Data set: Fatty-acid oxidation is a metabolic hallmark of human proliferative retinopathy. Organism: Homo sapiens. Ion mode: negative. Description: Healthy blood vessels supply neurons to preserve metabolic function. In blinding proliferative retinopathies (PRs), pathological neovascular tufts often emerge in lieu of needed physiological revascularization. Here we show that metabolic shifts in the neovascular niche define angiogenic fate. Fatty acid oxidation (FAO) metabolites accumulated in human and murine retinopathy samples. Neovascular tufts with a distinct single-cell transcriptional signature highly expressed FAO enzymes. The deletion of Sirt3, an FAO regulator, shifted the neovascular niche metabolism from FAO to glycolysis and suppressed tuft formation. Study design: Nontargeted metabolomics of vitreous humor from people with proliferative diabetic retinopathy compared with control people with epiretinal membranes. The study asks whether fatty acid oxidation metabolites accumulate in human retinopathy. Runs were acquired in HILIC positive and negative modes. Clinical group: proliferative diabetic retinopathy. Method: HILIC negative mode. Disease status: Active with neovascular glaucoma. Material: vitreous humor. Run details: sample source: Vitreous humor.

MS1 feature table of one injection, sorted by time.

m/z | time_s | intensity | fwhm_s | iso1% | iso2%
217.003 | 159 | 7.9e5 | 54 | - | -
287.044 | 159 | 1.5e5 | 8 | - | -
312.987 | 159 | 1.4e5 | 6 | - | -
98.007 | 159 | 5.0e5 | 8 | - | -
141.001 | 159 | 1.3e5 | 4 | - | -
169.008 | 159 | 2.0e5 | 6 | - | -
132.996 | 159 | 1.3e5 | 8 | - | -
116.067 | 159 | 3.9e5 | 2 | - | -
76.970 | 160 | 1.3e6 | 3 | - | -
228.081 | 160 | 5.2e5 | 8 | - | -
116.068 | 160 | 5.1e5 | 3 | - | -
274.060 | 160 | 2.8e5 | 10 | - | -
249.038 | 160 | 2.7e5 | 13 | - | -
177.040 | 161 | 1.3e6 | 9 | - | -
247.041 | 161 | 7.0e5 | 13 | - | -
212.084 | 161 | 4.7e5 | 9 | - | -
212.061 | 161 | 3.6e5 | 6 | - | -
100.533 | 161 | 1.5e5 | 3 | - | -
421.227 | 161 | 1.1e6 | 3 | 27 | -
353.201 | 161 | 3.1e5 | 3 | - | -
155.002 | 162 | 5.9e5 | 2 | - | -
290.037 | 162 | 1.0e6 | 6 | - | -
197.068 | 162 | 3.2e5 | 5 | - | -
249.977 | 162 | 2.6e5 | 47 | - | -
365.110 | 162 | 2.1e5 | 13 | - | -
383.120 | 162 | 1.7e5 | 12 | - | -
119.017 | 162 | 8.4e5 | 15 | - | -
250.108 | 162 | 1.9e5 | 13 | - | -
304.053 | 162 | 6.8e5 | 6 | 14 | -
208.069 | 162 | 6.6e5 | 47 | - | -
146.966 | 162 | 2.3e5 | 7 | - | -
226.075 | 162 | 1.5e5 | 4 | - | -
177.040 | 163 | 1.4e6 | 15 | 10 | -
296.135 | 163 | 9.0e5 | 5 | 12 | -
156.064 | 163 | 4.5e5 | 6 | - | -
337.205 | 163 | 2.5e5 | 3 | - | -
71.014 | 163 | 1.7e5 | 6 | - | -
330.140 | 163 | 1.2e5 | 3 | - | -
155.002 | 163 | 6.8e5 | 4 | - | -
212.085 | 163 | 5.1e5 | 14 | - | -
212.061 | 163 | 3.9e5 | 2 | - | -
101.024 | 163 | 3.8e5 | 16 | - | -
86.000 | 163 | 3.8e5 | 18 | - | -
73.089 | 163 | 2.8e5 | 5 | - | -
310.133 | 163 | 2.0e5 | 6 | - | -
271.031 | 163 | 1.3e5 | 2 | - | -
170.080 | 163 | 8.5e5 | 7 | 6 | -
238.067 | 163 | 2.0e5 | 7 | - | -
212.065 | 164 | 5.5e5 | 32 | - | -
212.067 | 164 | 5.1e5 | 6 | - | -
316.117 | 164 | 2.6e5 | 11 | - | -
242.080 | 164 | 1.4e5 | 4 | - | -
205.054 | 164 | 2.3e5 | 26 | - | -
309.174 | 164 | 4.8e5 | 3 | 23 | -
351.094 | 164 | 3.1e5 | 11 | - | -
337.136 | 164 | 2.0e5 | 4 | - | -
116.112 | 164 | 1.2e5 | 5 | - | -
130.087 | 164 | 1.3e6 | 3 | - | -
356.175 | 164 | 3.3e5 | 6 | - | -
568.387 | 164 | 1.9e5 | 1 | - | -
174.030 | 164 | 1.8e5 | 4 | - | -
271.085 | 165 | 1.3e6 | 44 | - | -
280.078 | 165 | 5.2e5 | 5 | - | -
201.049 | 165 | 3.2e5 | 4 | - | -
314.104 | 165 | 1.7e5 | 3 | - | -
286.047 | 165 | 1.6e5 | 1 | - | -
247.062 | 165 | 1.3e5 | 3 | - | -
141.011 | 165 | 4.1e5 | 4 | - | -
113.022 | 165 | 1.3e6 | 4 | - | -
76.970 | 165 | 8.7e5 | 4 | - | -
119.017 | 165 | 8.6e5 | 15 | - | -
117.001 | 165 | 2.0e5 | 18 | - | -
459.312 | 165 | 1.8e5 | 8 | - | -
211.065 | 166 | 4.6e5 | 45 | - | -
291.102 | 166 | 2.4e5 | 5 | - | -
233.046 | 166 | 1.8e5 | 5 | - | -
202.986 | 166 | 1.5e5 | 3 | - | -
175.051 | 166 | 2.7e5 | 5 | - | -
85.164 | 166 | 1.8e5 | 3 | - | -
334.144 | 166 | 1.8e5 | 8 | - | -
263.107 | 166 | 1.7e5 | 3 | - | -
362.081 | 166 | 1.6e5 | 5 | - | -
277.227 | 166 | 1.3e5 | 3 | - | -
124.004 | 166 | 1.3e5 | 3 | - | -
220.065 | 166 | 2.4e5 | 26 | - | -
141.011 | 166 | 5.3e5 | 2 | - | -
293.180 | 166 | 4.5e5 | 3 | - | -
202.054 | 166 | 1.6e5 | 6 | - | -
377.186 | 166 | 1.3e5 | 3 | - | -
416.270 | 167 | 2.8e5 | 8 | 26 | -
475.307 | 167 | 1.9e5 | 8 | - | -
418.249 | 167 | 1.4e5 | 4 | - | -
199.171 | 167 | 1.4e5 | 3 | - | -
306.149 | 167 | 1.3e5 | 8 | - | -
414.254 | 167 | 2.6e5 | 13 | - | -
448.260 | 167 | 1.6e5 | 3 | - | -
85.027 | 167 | 1.6e5 | 5 | - | -
390.255 | 168 | 3.1e5 | 11 | - | -
434.300 | 168 | 2.6e5 | 8 | - | -
493.318 | 168 | 2.5e5 | 9 | 28 | -
